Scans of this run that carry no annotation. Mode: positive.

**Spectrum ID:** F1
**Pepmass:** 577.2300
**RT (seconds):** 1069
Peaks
[211.105, 223]
[239.112, 166]
[251.071, 524]
[263.183, 190]
[265.224, 240]
[326.142, 766]
[331.203, 167]
[355.346, 283]
[393.202, 237]
[461.284, 661]
[554.125, 184]
[557.177, 301]
[566.572, 245]
[575.359, 999]
$$$$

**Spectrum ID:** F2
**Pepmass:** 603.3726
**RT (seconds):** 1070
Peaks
[265.265, 999]
[319.184, 344]
[321.337, 418]
[369.246, 307]
[529.492, 467]
[532.243, 302]
[545.371, 366]
[558.293, 436]
[561.321, 710]
[578.366, 287]
[580.709, 342]
[585.249, 391]
[588.105, 303]
[594.230, 519]
$$$$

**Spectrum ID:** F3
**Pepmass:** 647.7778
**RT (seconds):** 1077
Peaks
[235.057, 110]
[291.087, 179]
[329.208, 212]
[330.141, 66]
[347.148, 183]
[385.185, 358]
[386.209, 106]
[423.251, 72]
[441.256, 999]
[442.268, 223]
[443.240, 51]
[479.221, 51]
[591.356, 501]
[592.365, 135]
$$$$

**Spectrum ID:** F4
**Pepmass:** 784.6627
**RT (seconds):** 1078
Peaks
[597.406, 405]
[598.466, 619]
[719.514, 500]
[722.481, 535]
[723.996, 373]
[735.342, 629]
[737.735, 388]
[751.477, 370]
[762.912, 636]
[763.435, 618]
[765.570, 999]
[770.196, 392]
[775.211, 572]
[779.349, 486]
$$$$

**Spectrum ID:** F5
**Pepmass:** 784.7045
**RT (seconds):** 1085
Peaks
[502.204, 897]
[599.243, 428]
[643.435, 419]
[657.640, 516]
[714.210, 830]
[736.086, 536]
[737.239, 529]
[742.256, 524]
[744.446, 592]
[761.320, 438]
[763.344, 420]
[764.350, 999]
[765.279, 544]
[782.597, 708]
$$$$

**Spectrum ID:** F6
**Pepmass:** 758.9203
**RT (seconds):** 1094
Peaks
[344.123, 441]
[471.116, 415]
[588.014, 699]
[588.260, 999]
[589.085, 864]
[640.913, 459]
[695.492, 396]
[699.411, 460]
[713.322, 566]
[717.590, 443]
[727.044, 747]
[736.618, 337]
[739.536, 366]
[739.842, 400]
$$$$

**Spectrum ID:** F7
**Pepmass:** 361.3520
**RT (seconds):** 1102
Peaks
[171.992, 113]
[199.972, 79]
[217.888, 48]
[261.942, 999]
[262.959, 89]
[282.285, 21]
[287.878, 21]
[289.872, 155]
[301.897, 32]
[335.240, 25]
[341.247, 40]
[346.126, 21]
$$$$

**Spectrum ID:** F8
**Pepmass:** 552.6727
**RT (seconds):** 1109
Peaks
[359.892, 116]
[361.858, 999]
[362.900, 184]
[490.325, 97]
[490.672, 135]
[491.416, 189]
[492.166, 154]
[492.505, 183]
[492.978, 106]
[494.106, 113]
[523.234, 102]
[523.498, 110]
[523.701, 120]
[523.917, 78]
$$$$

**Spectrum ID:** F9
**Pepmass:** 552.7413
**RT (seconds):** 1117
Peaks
[359.874, 126]
[361.903, 999]
[362.877, 155]
[490.139, 113]
[491.021, 86]
[491.351, 108]
[491.565, 88]
[492.127, 121]
[492.520, 122]
[492.867, 203]
[522.641, 100]
[523.090, 151]
[523.435, 144]
[523.801, 108]
$$$$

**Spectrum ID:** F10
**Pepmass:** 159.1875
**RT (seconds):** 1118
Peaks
[112.980, 179]
[115.002, 999]
[115.981, 166]
[140.010, 228]
[141.918, 518]
[149.910, 554]
$$$$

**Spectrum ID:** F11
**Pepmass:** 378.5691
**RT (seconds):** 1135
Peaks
[159.105, 272]
[171.082, 246]
[240.885, 210]
[251.178, 224]
[252.180, 606]
[253.154, 348]
[256.976, 285]
[269.056, 231]
[278.954, 999]
[293.228, 298]
[320.831, 981]
[321.845, 314]
[322.125, 228]
[332.884, 428]
$$$$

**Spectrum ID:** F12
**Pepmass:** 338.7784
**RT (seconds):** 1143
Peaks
[171.022, 215]
[252.745, 232]
[275.892, 295]
[278.272, 192]
[279.009, 478]
[290.833, 198]
[293.846, 999]
[303.222, 421]
[309.042, 331]
[315.303, 200]
[317.662, 237]
[319.052, 298]
[335.805, 446]
[336.304, 394]
$$$$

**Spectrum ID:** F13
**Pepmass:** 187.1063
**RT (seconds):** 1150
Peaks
[112.989, 143]
[115.003, 999]
[124.981, 210]
[128.990, 166]
[135.865, 193]
[140.892, 190]
[142.056, 142]
[154.936, 264]
[156.834, 112]
[158.945, 245]
[161.898, 249]
[162.180, 240]
[163.904, 671]
[182.118, 230]
$$$$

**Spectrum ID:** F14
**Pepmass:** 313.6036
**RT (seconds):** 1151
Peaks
[109.025, 427]
[116.975, 513]
[123.113, 478]
[139.023, 672]
[151.057, 362]
[248.147, 680]
[253.169, 999]
[255.804, 496]
[257.262, 981]
[265.938, 352]
[269.084, 679]
[284.166, 359]
[294.991, 386]
[302.741, 369]
$$$$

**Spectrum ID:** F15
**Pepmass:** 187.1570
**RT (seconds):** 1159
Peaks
[113.036, 381]
[114.950, 803]
[124.999, 275]
[128.939, 289]
[129.115, 154]
[135.952, 905]
[141.183, 923]
[142.910, 295]
[154.958, 714]
[158.883, 556]
[161.969, 188]
[163.900, 999]
[181.842, 472]
[184.866, 268]
$$$$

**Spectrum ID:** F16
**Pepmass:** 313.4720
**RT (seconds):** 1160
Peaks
[110.993, 346]
[123.022, 394]
[125.141, 207]
[135.053, 206]
[151.147, 186]
[221.115, 192]
[254.178, 289]
[257.209, 999]
[278.240, 237]
[285.140, 268]
[289.740, 247]
[295.227, 699]
[296.210, 231]
[310.731, 450]
$$$$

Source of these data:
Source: Fungi
Instrument: amaZon X
Preparation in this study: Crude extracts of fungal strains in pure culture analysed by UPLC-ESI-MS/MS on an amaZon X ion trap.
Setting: root endosphere isolate
Method: UPLC-ESI-MS/MS, amaZon X
Material: crude extract of pure fungal culture
Title: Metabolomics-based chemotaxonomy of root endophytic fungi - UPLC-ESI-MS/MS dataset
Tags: Endophytes, Fungi
Accession: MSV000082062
